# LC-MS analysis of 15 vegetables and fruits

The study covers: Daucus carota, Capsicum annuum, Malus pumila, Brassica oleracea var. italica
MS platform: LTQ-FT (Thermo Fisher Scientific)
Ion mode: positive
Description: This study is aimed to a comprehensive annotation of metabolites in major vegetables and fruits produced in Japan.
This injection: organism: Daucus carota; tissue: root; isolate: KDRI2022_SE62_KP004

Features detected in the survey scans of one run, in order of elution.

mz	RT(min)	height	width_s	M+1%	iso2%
199.987	43.76	6.1e3	194	-	-
951.274	43.81	5.1e4	13	-	-
621.145	43.86	1.7e4	19	-	-
667.402	43.86	9.9e3	29	-	-
789.221	43.93	6.6e4	17	41	-
806.250	43.93	1.7e4	13	-	-
933.267	43.93	1.6e4	19	-	-
959.679	43.99	7.3e3	19	-	-
598.239	43.99	5.6e3	17	-	-
905.791	43.99	5.6e3	13	-	-
287.054	43.99	5.3e3	42	-	-
501.155	43.99	4.8e3	27	-	-
305.066	43.99	4.8e3	21	-	-
374.144	44.04	1.6e4	17	-	-
435.165	44.04	1.2e4	13	-	-
408.223	44.04	1.0e4	20	-	-
406.059	44.08	6.6e4	55	19	-
380.191	44.08	2.9e4	23	-	-
385.146	44.08	1.7e4	20	-	-
890.232	44.08	6.0e3	39	-	-
282.097	44.15	5.9e4	23	13	-
492.244	44.21	7.0e4	20	-	-
584.196	44.21	4.6e4	21	-	-
511.108	44.21	2.0e4	14	-	-
702.258	44.21	1.7e4	17	-	-
905.304	44.21	1.7e4	13	87	-
667.224	44.21	1.6e4	14	-	-
707.215	44.21	1.4e4	16	-	-
723.189	44.21	1.1e4	16	-	-
520.281	44.21	1.0e4	24	-	-
751.779	44.21	7.8e3	32	-	-
227.983	44.21	4.7e3	54	-	-
549.159	44.26	4.0e4	21	23	-
401.105	44.26	2.6e4	17	-	-
567.170	44.26	2.2e4	22	-	-
209.154	44.26	5.9e3	17	-	-
542.259	44.31	4.0e4	14	-	-
612.644	44.31	1.7e4	60	-	-
552.211	44.31	6.9e3	20	-	-
333.301	44.31	4.9e3	72	-	-
363.180	44.37	5.5e4	18	-	-
345.169	44.37	4.6e4	18	-	-
525.232	44.37	3.6e4	14	30	-
656.291	44.37	2.4e4	21	-	-
593.221	44.37	1.7e4	15	-	-
473.129	44.37	1.5e4	21	-	-
1095.294	44.37	1.4e4	27	-	-
388.048	44.37	8.0e3	59	-	-
865.179	44.44	2.6e4	18	-	-
581.148	44.44	1.5e4	137	-	-
472.179	44.44	1.2e4	34	-	-
237.087	44.44	1.1e4	200	-	-
846.065	44.51	7.0e3	41	-	-
303.050	44.60	3.8e4	17	-	-
503.058	44.60	1.3e4	17	-	-
602.276	44.60	1.1e4	24	-	-
847.061	44.60	8.2e3	69	-	-
429.139	44.67	7.3e4	20	21	-
446.165	44.67	4.8e4	20	-	-
427.123	44.67	4.2e4	20	-	-
444.149	44.67	4.0e4	38	-	-
490.222	44.67	2.5e4	22	-	-
409.115	44.67	1.8e4	14	-	-
876.791	44.67	9.6e3	24	-	-
473.202	44.72	4.3e4	22	34	-
623.197	44.72	3.3e4	22	34	-
453.167	44.72	1.4e4	22	-	-
358.168	44.72	9.9e3	18	-	-
562.955	44.72	6.8e3	32	-	-
171.076	44.72	4.3e3	43	-	-
389.180	44.76	7.7e4	18	23	-
406.206	44.76	1.4e4	18	-	-
492.169	44.76	7.0e3	18	-	-
254.066	44.76	5.9e3	18	-	-
309.129	44.76	3.5e3	33	-	-
984.297	44.84	1.8e4	16	-	-
553.118	44.84	1.7e4	22	-	-
432.187	44.84	1.3e4	19	-	-
195.088	44.84	4.5e3	53	-	-
626.245	44.91	4.6e4	16	-	-
468.142	44.91	3.4e4	16	-	-
527.241	44.91	1.1e4	18	-	-
600.258	44.91	8.7e3	41	-	-
335.145	44.98	1.3e4	13	-	-
252.086	44.98	1.2e4	26	-	-
635.198	44.98	1.1e4	22	-	-
693.204	45.04	7.0e4	21	37	-
645.178	45.04	4.3e4	21	40	-
661.153	45.04	4.3e4	21	33	-
357.132	45.04	1.7e4	21	-	-
964.825	45.04	1.4e4	107	-	-
684.250	45.04	1.0e4	13	-	-
959.679	45.04	1.0e4	69	-	-
616.252	45.08	6.3e4	27	31	-
668.255	45.08	1.8e4	21	-	-
518.188	45.08	1.8e4	17	-	-
433.189	45.08	8.5e3	21	-	-
611.605	45.08	6.0e3	39	-	-
664.132	45.13	1.6e4	16	-	-
204.086	45.13	8.3e3	87	-	-
670.705	45.13	8.0e3	148	-	-
459.259	45.13	7.4e3	14	-	-
584.196	45.19	4.2e4	20	28	-
663.225	45.19	3.1e4	16	-	-
480.201	45.19	2.2e4	17	-	-
373.222	45.19	1.7e4	14	-	-
526.136	45.19	1.3e4	20	-	-
760.289	45.19	1.2e4	30	-	-
549.158	45.19	1.1e4	20	-	-
392.287	45.19	6.8e3	61	-	-
922.254	45.19	5.8e3	35	-	-
614.739	45.25	1.9e4	62	-	-
602.276	45.25	1.1e4	52	-	-
604.290	45.25	3.3e3	22	-	-
751.772	45.31	7.0e3	30	-	-
605.172	45.36	7.8e4	14	29	-
787.282	45.36	2.3e4	15	-	-
619.201	45.36	2.1e4	19	-	-
306.190	45.36	4.4e3	36	-	-
523.216	45.41	9.2e3	38	-	-
401.160	45.41	9.0e3	11	-	-
265.143	45.41	6.6e3	14	-	-
465.154	45.41	6.4e3	11	-	-
582.157	45.41	4.7e3	14	-	-
389.180	45.45	2.6e4	16	-	-
449.178	45.45	1.3e4	13	-	-
472.253	45.45	1.0e4	20	-	-
537.126	45.45	8.8e3	16	-	-
829.290	45.45	8.5e3	28	-	-
419.169	45.45	7.1e3	11	-	-
744.205	45.45	3.4e3	11	-	-
807.306	45.50	4.9e4	33	45	-
789.296	45.50	2.7e4	39	32	-
759.286	45.50	2.3e4	30	-	-
824.329	45.50	2.0e4	27	51	-
462.196	45.55	1.0e4	20	-	-
845.256	45.55	9.2e3	23	-	-
445.169	45.55	7.1e3	26	-	-
389.124	45.55	5.9e3	17	-	-
364.233	45.55	3.2e3	20	-	-
654.202	45.58	3.2e4	18	-	-
518.187	45.58	1.0e4	18	-	-
199.029	45.58	8.6e3	175	-	-
171.076	45.58	4.6e3	34	-	-
236.091	45.58	2.5e3	20	-	-
959.662	45.63	8.6e3	40	-	-
834.334	45.69	1.1e4	25	-	-
581.150	45.69	1.1e4	106	-	-
890.252	45.69	5.6e3	40	-	-
321.108	45.76	2.2e4	18	-	-
822.318	45.76	9.7e3	18	-	-
266.102	45.76	9.6e3	21	-	-
788.283	45.76	9.1e3	49	-	-
227.983	45.76	4.1e3	71	-	-
559.182	45.84	2.1e4	14	-	-
629.182	45.84	1.4e4	27	-	-
216.122	45.93	4.1e3	45	-	-
639.228	46.00	1.8e4	21	-	-
889.237	46.00	1.4e4	83	-	-
543.242	46.00	6.7e3	25	-	-
473.203	46.05	6.0e4	19	-	-
492.245	46.05	7.4e3	28	-	-
751.771	46.05	7.0e3	32	-	-
562.951	46.05	5.5e3	20	-	-
358.171	46.05	5.3e3	25	-	-
591.206	46.11	2.6e4	12	34	-
648.268	46.11	1.9e4	12	-	-
368.097	46.11	1.6e4	22	-	-
446.165	46.11	9.2e3	32	-	-
600.255	46.11	4.4e3	40	-	-
608.375	46.16	2.5e4	11	-	-
429.139	46.16	1.5e4	15	-	-
626.244	46.21	6.1e4	20	31	-
647.173	46.21	1.7e4	22	-	-
631.199	46.21	1.5e4	14	-	-
294.263	46.21	6.3e3	115	-	-
364.197	46.26	2.2e4	17	-	-
518.294	46.26	1.9e4	33	-	-
254.102	46.26	1.7e4	1425	-	-
495.219	46.26	1.1e4	25	-	-
450.195	46.26	6.2e3	14	-	-
369.152	46.26	5.4e3	11	-	-
219.076	46.26	5.3e3	68	-	-
475.217	46.30	4.3e4	17	26	-
503.191	46.30	2.6e4	18	-	-
693.199	46.30	1.4e4	14	-	-
847.065	46.30	6.9e3	14	-	-
585.266	46.30	6.7e3	26	-	-
434.196	46.30	5.7e3	15	-	-
470.201	46.34	2.6e4	14	-	-
729.276	46.34	1.8e4	17	-	-
401.108	46.34	9.8e3	15	-	-
385.111	46.39	3.1e4	15	-	-
401.180	46.39	1.5e4	18	-	-
250.209	46.39	5.1e3	32	-	-
457.147	46.45	7.0e4	15	23	-
441.173	46.45	4.6e4	18	19	-
464.248	46.45	1.9e4	21	-	-
239.091	46.45	1.8e4	21	-	-
419.190	46.45	6.6e3	18	-	-
